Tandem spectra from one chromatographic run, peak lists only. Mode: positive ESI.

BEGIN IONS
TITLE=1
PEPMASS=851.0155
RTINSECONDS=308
70.069 112
86.100 154
120.084 300
136.078 214
169.139 999
170.140 129
173.133 104
183.155 503
197.134 252
211.150 360
226.123 103
231.178 626
244.136 160
245.135 128
278.159 116
310.225 107
324.239 217
338.145 606
339.147 108
341.193 172
409.222 766
410.220 170
437.217 881
438.221 279
441.320 277
461.285 115
510.820 165
550.305 373
551.307 121
559.345 131
607.326 186
615.889 104
616.391 101
679.388 101
711.410 165
736.430 112
END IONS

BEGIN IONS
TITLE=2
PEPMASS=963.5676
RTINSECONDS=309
70.069 382
86.100 431
120.085 748
129.106 373
136.080 999
169.139 621
183.154 326
197.134 657
199.112 272
211.149 457
226.125 352
227.110 420
231.177 707
244.136 397
245.136 397
258.116 426
292.137 340
326.182 457
341.192 297
342.191 326
421.186 417
426.247 405
441.319 372
455.280 291
475.233 326
539.330 300
583.339 456
584.342 311
615.896 340
616.389 261
638.371 289
730.975 286
852.490 359
852.823 286
853.490 292
939.881 279
END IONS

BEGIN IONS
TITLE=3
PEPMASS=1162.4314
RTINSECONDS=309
86.101 270
120.084 529
136.080 497
169.138 685
197.133 551
211.151 534
216.129 407
227.109 409
231.177 613
234.141 461
258.116 310
263.184 395
292.138 462
293.195 360
310.220 381
311.207 489
321.192 462
324.239 273
339.202 637
354.223 261
421.185 553
441.321 912
475.235 628
517.324 286
583.343 520
615.887 377
672.936 269
730.973 983
731.477 859
731.972 334
1057.568 306
1094.705 436
1095.707 398
1151.724 999
1152.728 626
1153.728 264
END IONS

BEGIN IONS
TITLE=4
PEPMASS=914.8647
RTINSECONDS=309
86.100 197
120.085 376
136.081 364
169.139 258
197.135 424
199.112 300
201.130 228
217.139 293
226.124 315
227.110 697
230.120 177
244.137 308
245.138 254
249.132 175
296.206 286
314.183 191
326.182 598
340.170 560
341.189 211
342.192 334
395.277 197
453.257 541
454.257 192
455.279 376
456.282 184
472.307 191
475.236 934
476.242 188
486.281 211
583.342 999
584.347 385
635.374 197
638.367 574
653.379 918
654.386 322
834.499 273
END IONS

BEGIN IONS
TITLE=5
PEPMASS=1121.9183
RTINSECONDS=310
120.085 559
136.080 823
169.138 926
183.155 306
185.170 486
197.135 999
211.151 411
213.166 476
226.125 347
227.108 390
231.177 572
258.116 392
292.138 451
310.223 797
326.181 350
354.223 304
421.184 521
441.320 745
475.237 716
583.341 587
615.891 365
638.371 309
730.975 831
731.476 843
731.980 330
743.768 399
744.104 553
744.435 363
793.459 333
830.487 337
868.517 318
1008.579 575
1008.909 562
1009.242 404
1009.578 326
1094.704 542
END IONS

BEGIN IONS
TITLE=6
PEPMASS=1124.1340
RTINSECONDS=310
86.100 448
120.084 568
136.080 823
169.139 999
185.170 584
197.134 897
211.149 368
213.166 520
227.110 322
231.177 656
258.116 432
292.139 532
310.222 898
326.181 365
354.224 318
421.184 493
441.320 845
475.237 575
583.342 574
615.892 370
672.430 320
730.972 791
731.476 838
743.767 365
744.103 503
744.435 391
793.128 370
830.821 437
868.521 413
1008.244 360
1008.579 595
1008.909 537
1009.246 376
1094.710 584
1095.710 413
1115.648 357
END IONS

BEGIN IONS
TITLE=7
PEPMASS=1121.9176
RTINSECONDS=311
86.101 448
120.085 729
136.080 894
169.139 958
183.156 362
185.171 372
197.133 999
211.151 436
213.165 434
226.125 433
227.109 388
231.176 529
244.135 401
245.136 330
258.117 344
292.139 488
296.206 390
310.221 778
326.182 471
340.169 378
341.189 307
342.191 392
421.185 356
441.318 721
455.276 365
475.237 412
583.339 615
638.367 450
730.972 671
731.474 522
744.101 531
744.438 341
1008.570 335
1008.904 346
1094.707 439
1115.642 334
END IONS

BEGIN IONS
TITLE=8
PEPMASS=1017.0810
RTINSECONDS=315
70.069 266
86.101 401
101.075 256
110.076 323
120.084 999
129.106 271
136.080 599
169.139 628
173.134 347
181.103 256
183.155 342
197.135 584
201.129 423
211.150 254
216.104 241
217.141 336
226.126 524
227.110 343
231.176 243
245.138 334
278.159 360
296.169 303
300.200 238
323.182 282
326.181 370
328.176 262
342.193 311
367.246 238
395.241 301
410.215 251
441.319 239
455.281 232
475.234 499
526.283 265
583.340 486
638.368 271
END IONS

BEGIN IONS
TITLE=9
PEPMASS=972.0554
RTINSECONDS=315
86.101 559
120.085 999
136.080 965
169.138 706
183.154 404
188.096 279
197.135 529
211.151 394
217.141 366
226.124 401
231.178 711
245.136 324
249.130 326
251.148 493
258.117 428
261.131 309
269.157 620
278.159 287
279.143 514
287.169 363
292.137 400
297.155 303
310.220 225
326.181 231
367.242 222
392.202 220
395.241 269
421.185 430
441.317 331
559.350 231
583.343 234
649.342 265
649.840 282
730.972 252
731.477 411
788.405 253
END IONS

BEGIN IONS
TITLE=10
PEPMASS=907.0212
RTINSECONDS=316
70.069 323
86.100 333
101.075 162
104.056 182
110.075 222
120.085 999
129.107 455
136.080 819
169.139 523
181.102 224
183.155 406
187.150 255
195.119 159
197.135 465
199.114 161
201.130 171
211.150 214
216.105 204
217.141 414
226.124 365
226.161 222
231.175 166
245.137 184
258.116 204
278.158 267
292.138 200
296.170 284
326.183 170
354.223 167
367.244 160
395.241 271
526.281 213
579.808 170
742.397 380
742.897 370
743.400 198
END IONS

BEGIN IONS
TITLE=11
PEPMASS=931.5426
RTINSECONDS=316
86.100 420
120.085 588
136.080 799
143.122 805
169.139 612
171.118 384
183.154 388
197.134 532
211.151 439
231.177 977
233.135 706
258.115 392
261.131 530
292.137 465
421.183 384
441.322 401
613.820 542
614.323 386
615.890 247
649.342 999
649.845 746
650.344 375
722.876 547
723.381 531
734.395 346
734.898 320
779.422 589
779.920 500
780.424 273
807.932 261
808.431 290
835.965 429
836.468 370
864.478 318
864.981 283
921.535 324
END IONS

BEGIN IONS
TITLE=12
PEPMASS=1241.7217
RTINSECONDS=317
136.080 334
143.123 308
211.150 327
231.177 348
261.131 352
421.185 372
441.320 830
613.822 426
649.341 714
649.843 480
722.876 487
723.380 315
730.972 731
731.476 609
734.397 752
734.899 538
779.420 457
779.920 397
807.932 764
808.433 607
864.477 939
864.976 758
865.481 480
898.581 314
921.018 659
921.520 696
922.018 318
1003.050 313
1067.085 309
1094.702 451
1131.108 682
1131.611 870
1132.112 530
1151.727 999
1152.731 603
1241.720 668
END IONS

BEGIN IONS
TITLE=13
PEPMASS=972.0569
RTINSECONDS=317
70.069 191
86.100 425
101.076 199
110.075 184
120.084 999
129.106 320
136.080 751
169.139 798
173.134 254
183.157 322
185.098 191
187.150 235
197.134 528
211.150 263
217.139 387
226.125 319
231.176 308
233.101 263
245.134 377
251.153 265
261.132 255
269.161 225
278.159 306
279.143 220
292.139 327
296.170 341
323.181 266
326.183 190
340.173 202
363.187 246
367.243 222
395.238 373
441.316 187
615.891 191
730.974 249
731.474 197
END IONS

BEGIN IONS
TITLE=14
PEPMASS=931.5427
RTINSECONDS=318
70.070 306
86.100 497
101.074 258
120.084 999
129.106 255
136.080 872
143.123 592
169.139 738
171.117 340
183.154 336
197.135 719
211.150 365
217.141 287
226.123 314
231.177 753
233.134 580
258.116 350
261.134 268
292.138 497
296.168 253
367.244 249
395.240 254
421.182 262
441.323 316
613.824 411
615.892 306
649.344 755
649.848 461
650.344 273
722.877 277
723.376 373
779.422 371
779.923 351
835.962 343
836.462 285
921.543 312
END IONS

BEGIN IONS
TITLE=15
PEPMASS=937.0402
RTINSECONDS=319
70.070 213
84.048 232
86.100 454
101.075 213
110.076 239
120.084 999
129.105 391
136.080 850
169.139 513
173.135 259
183.155 401
187.150 340
197.135 378
198.134 187
211.151 210
216.103 219
217.138 307
226.126 290
226.160 271
227.109 187
231.178 344
245.134 306
258.116 205
278.158 276
292.135 190
296.166 233
326.177 256
328.177 190
340.177 210
367.246 210
395.243 353
421.183 180
441.322 222
455.279 180
583.336 192
730.975 179
END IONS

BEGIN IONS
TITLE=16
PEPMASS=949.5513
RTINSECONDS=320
70.069 264
86.100 375
110.075 191
120.085 999
129.106 199
136.079 523
169.138 428
173.133 158
183.155 436
187.149 563
197.133 260
198.129 212
211.152 317
213.165 211
215.144 299
216.105 152
217.139 240
226.125 230
230.121 167
231.176 244
245.133 201
278.157 319
292.136 231
296.166 198
326.179 174
340.170 258
363.186 160
367.245 251
395.240 251
412.232 160
441.317 177
455.277 166
524.333 165
526.285 180
573.333 160
583.333 255
END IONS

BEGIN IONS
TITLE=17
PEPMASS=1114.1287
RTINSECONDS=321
70.068 209
120.084 324
136.078 190
169.139 198
197.133 261
211.150 171
217.140 199
226.125 267
227.108 668
245.136 237
296.205 184
299.143 237
326.180 427
340.172 225
342.186 216
365.226 296
453.260 230
455.274 366
475.236 879
476.236 227
583.339 999
584.345 296
638.366 397
639.366 168
710.405 165
728.414 378
729.414 189
772.422 192
864.482 184
891.488 256
908.520 183
933.568 198
1032.648 282
1033.641 204
1057.569 456
1058.574 240
END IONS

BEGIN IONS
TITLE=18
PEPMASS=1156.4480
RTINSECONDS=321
86.100 436
120.085 802
136.080 752
167.086 325
169.139 507
183.154 314
185.098 671
197.134 525
211.151 488
216.104 342
217.140 999
226.160 587
231.177 755
233.101 912
245.136 661
258.115 394
261.095 652
292.136 404
346.183 328
354.224 327
367.245 363
395.237 460
421.183 365
441.320 535
475.233 376
526.286 409
615.890 416
673.350 540
714.401 648
730.971 552
731.473 513
958.525 330
1094.705 382
1095.703 324
1151.720 697
1152.725 460
END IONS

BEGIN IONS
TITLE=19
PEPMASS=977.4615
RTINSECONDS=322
86.100 360
110.075 307
120.085 999
129.106 320
136.079 732
169.138 382
183.155 352
187.151 312
197.133 475
198.129 170
201.130 159
211.149 171
216.105 276
216.142 152
217.140 441
226.126 314
226.162 210
231.176 410
233.102 176
245.136 425
258.116 174
278.157 230
292.139 222
296.168 284
310.220 183
323.179 189
326.180 186
367.244 358
395.239 258
405.231 165
421.181 164
441.320 253
526.287 217
615.888 192
673.356 277
732.945 170
END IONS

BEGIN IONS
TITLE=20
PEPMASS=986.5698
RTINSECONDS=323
86.099 554
101.075 201
110.074 192
120.084 975
129.105 360
136.079 999
169.138 645
173.132 232
181.102 191
183.155 269
187.150 205
197.134 547
211.151 378
217.139 383
226.125 315
231.176 498
245.134 201
258.115 439
278.157 227
292.138 430
310.221 332
326.178 219
367.243 243
395.240 262
421.184 389
441.317 335
538.803 215
615.893 243
616.388 259
620.338 200
730.974 328
731.471 276
742.388 282
742.895 291
748.889 215
749.387 268
END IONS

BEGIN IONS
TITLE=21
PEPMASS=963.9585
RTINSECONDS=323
70.069 200
86.100 228
101.075 197
120.085 999
129.106 223
136.078 773
167.085 213
169.138 411
173.132 370
183.154 369
185.097 297
187.149 374
197.132 346
211.150 251
216.102 204
217.139 709
226.126 370
226.160 293
231.176 427
233.101 664
245.135 462
258.114 216
261.098 270
278.155 201
292.137 253
296.168 321
326.177 200
367.242 247
377.228 220
389.230 201
395.237 297
479.766 261
526.280 212
714.406 208
730.973 226
958.527 197
END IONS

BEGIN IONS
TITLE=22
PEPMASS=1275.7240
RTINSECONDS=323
197.133 139
217.141 122
227.108 302
245.132 99
249.133 79
263.149 74
296.204 78
308.208 84
326.179 268
327.181 78
340.170 124
342.183 94
360.204 95
455.277 210
475.234 999
476.236 158
519.306 88
537.316 100
555.347 88
583.339 645
584.341 247
603.293 90
638.366 249
639.368 111
834.494 78
864.488 81
867.982 77
868.483 112
871.480 98
934.562 74
1032.632 248
1033.632 177
1057.568 361
1058.571 155
1059.570 107
1228.690 82
END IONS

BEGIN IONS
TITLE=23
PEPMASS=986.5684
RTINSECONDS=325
70.069 208
86.099 427
101.074 246
110.074 233
120.083 812
129.106 188
136.079 999
169.138 488
183.154 328
187.148 217
197.134 462
211.149 355
216.105 198
217.136 190
226.123 324
231.176 430
245.134 202
258.114 301
292.137 333
310.220 205
326.178 296
328.174 237
367.245 198
395.236 211
421.183 300
441.319 357
526.279 205
538.802 199
615.891 220
620.336 215
730.975 281
731.472 287
742.392 296
742.890 241
749.388 193
909.474 217
END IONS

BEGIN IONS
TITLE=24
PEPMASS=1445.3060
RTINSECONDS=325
120.083 280
136.081 276
169.137 258
185.097 245
197.135 299
211.148 235
217.141 395
226.161 360
231.175 459
233.101 552
245.134 413
261.096 416
292.136 198
367.242 212
441.316 683
475.234 221
479.764 202
505.220 225
526.282 265
615.887 296
616.384 196
672.429 280
673.347 256
714.394 301
730.971 999
731.469 864
731.971 320
893.444 395
1094.696 485
1095.702 271
1151.725 808
1152.727 546
1153.727 232
1218.612 294
1219.623 220
1264.812 243
END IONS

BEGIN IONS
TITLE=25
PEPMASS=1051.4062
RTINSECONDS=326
86.100 349
120.085 992
136.080 709
167.086 309
169.138 542
183.154 298
185.096 405
187.147 287
197.134 436
211.150 383
216.102 357
217.140 710
226.122 327
226.161 363
231.176 382
233.101 999
245.134 573
258.115 321
261.098 377
292.138 314
296.166 327
323.180 218
326.179 399
328.175 221
346.183 253
367.244 235
395.238 406
441.318 236
475.232 382
479.768 246
583.336 282
615.889 224
616.389 225
714.399 372
730.971 292
958.525 227
END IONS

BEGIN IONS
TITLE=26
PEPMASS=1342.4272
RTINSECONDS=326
199.114 130
201.127 103
226.126 87
227.107 360
296.204 90
298.182 81
300.199 113
326.179 388
340.171 109
342.191 85
365.228 82
409.258 112
425.261 82
453.256 152
455.276 174
463.265 126
472.300 79
475.234 999
476.239 261
477.241 90
537.313 86
555.343 79
583.339 808
584.340 274
603.297 82
638.365 277
639.373 93
707.393 117
968.547 116
1032.631 349
1033.638 183
1057.562 458
1058.568 259
1059.564 116
1071.614 96
1072.612 92
END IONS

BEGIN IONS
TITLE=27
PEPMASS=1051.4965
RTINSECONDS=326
86.099 294
101.073 258
120.084 999
136.079 679
167.085 368
169.138 418
183.155 301
185.097 391
197.132 334
211.150 295
216.101 282
217.140 766
226.123 473
226.160 377
231.175 459
233.101 777
245.134 666
258.114 295
261.097 347
278.156 313
292.138 225
296.169 302
326.180 284
328.176 229
354.222 245
395.239 409
421.182 300
441.318 412
475.235 272
479.767 269
526.282 273
583.337 255
615.886 226
714.395 257
730.970 242
958.533 226
END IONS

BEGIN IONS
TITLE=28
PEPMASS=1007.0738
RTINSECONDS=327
70.069 253
120.084 326
136.080 317
150.062 229
169.138 275
197.133 267
199.112 273
201.129 411
217.139 229
226.123 294
227.107 674
245.132 241
249.132 307
296.204 289
300.199 577
326.179 535
337.232 221
340.171 445
342.191 300
365.228 312
409.258 220
453.257 400
455.279 325
463.267 211
472.305 222
475.233 999
476.236 194
583.339 857
584.340 413
638.365 409
682.405 197
707.389 229
834.496 253
909.512 202
933.557 223
968.048 202
END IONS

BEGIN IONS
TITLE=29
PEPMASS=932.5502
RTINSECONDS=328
70.068 221
86.100 320
120.084 182
136.079 999
169.137 660
181.102 197
183.152 441
197.133 533
211.149 402
231.175 686
258.113 385
292.135 469
310.220 187
326.179 201
339.210 360
367.241 218
410.250 337
421.181 240
441.318 475
470.255 232
510.816 180
539.303 213
541.289 363
557.323 242
615.885 297
667.860 459
668.359 358
670.411 201
688.365 292
730.968 261
731.469 247
765.923 190
801.449 482
914.536 647
915.541 288
921.553 185
END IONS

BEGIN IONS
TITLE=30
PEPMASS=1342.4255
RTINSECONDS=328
136.078 97
197.133 102
199.113 88
226.126 92
227.108 334
245.137 103
300.196 131
326.179 275
340.169 92
342.190 96
409.255 87
453.251 104
455.275 109
463.263 86
475.233 999
476.235 189
537.319 90
583.334 886
584.340 241
609.348 102
620.365 80
638.365 262
639.357 95
682.401 79
707.401 99
730.971 84
834.495 90
968.041 82
977.605 75
1032.632 326
1033.632 119
1034.632 111
1057.556 354
1058.564 255
1059.560 102
1071.618 112
END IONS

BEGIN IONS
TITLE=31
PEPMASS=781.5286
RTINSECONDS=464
146.982 44
184.075 120
723.503 24
781.529 999
END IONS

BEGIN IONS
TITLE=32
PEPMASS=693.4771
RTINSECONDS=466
184.073 16
693.476 999
END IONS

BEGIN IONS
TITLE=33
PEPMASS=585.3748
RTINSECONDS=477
133.088 50
585.372 999
END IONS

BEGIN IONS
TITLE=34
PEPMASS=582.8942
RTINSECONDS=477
89.059 855
135.004 999
END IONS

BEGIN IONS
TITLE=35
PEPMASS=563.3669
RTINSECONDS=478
89.060 54
133.088 39
282.284 50
310.315 89
377.215 42
563.359 999
END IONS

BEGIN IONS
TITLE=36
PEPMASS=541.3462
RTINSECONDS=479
133.087 35
538.839 43
541.346 999
END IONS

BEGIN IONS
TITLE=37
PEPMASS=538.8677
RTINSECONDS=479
89.062 999
133.087 951
END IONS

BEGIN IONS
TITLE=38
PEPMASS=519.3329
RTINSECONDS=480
133.086 53
519.332 999
END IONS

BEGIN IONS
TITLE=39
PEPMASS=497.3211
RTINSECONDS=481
497.318 999
497.820 738
END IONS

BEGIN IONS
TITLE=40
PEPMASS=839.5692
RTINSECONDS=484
782.566 36
839.572 999
END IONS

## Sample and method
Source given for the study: food metagenome
Instrument: maXis
Study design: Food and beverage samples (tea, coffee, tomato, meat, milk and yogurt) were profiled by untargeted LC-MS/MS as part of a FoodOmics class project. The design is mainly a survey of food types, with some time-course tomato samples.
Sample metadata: extract: ethanol; method: C18 reversed-phase UHPLC, maXis Impact, positive mode; material: yogurt
Project: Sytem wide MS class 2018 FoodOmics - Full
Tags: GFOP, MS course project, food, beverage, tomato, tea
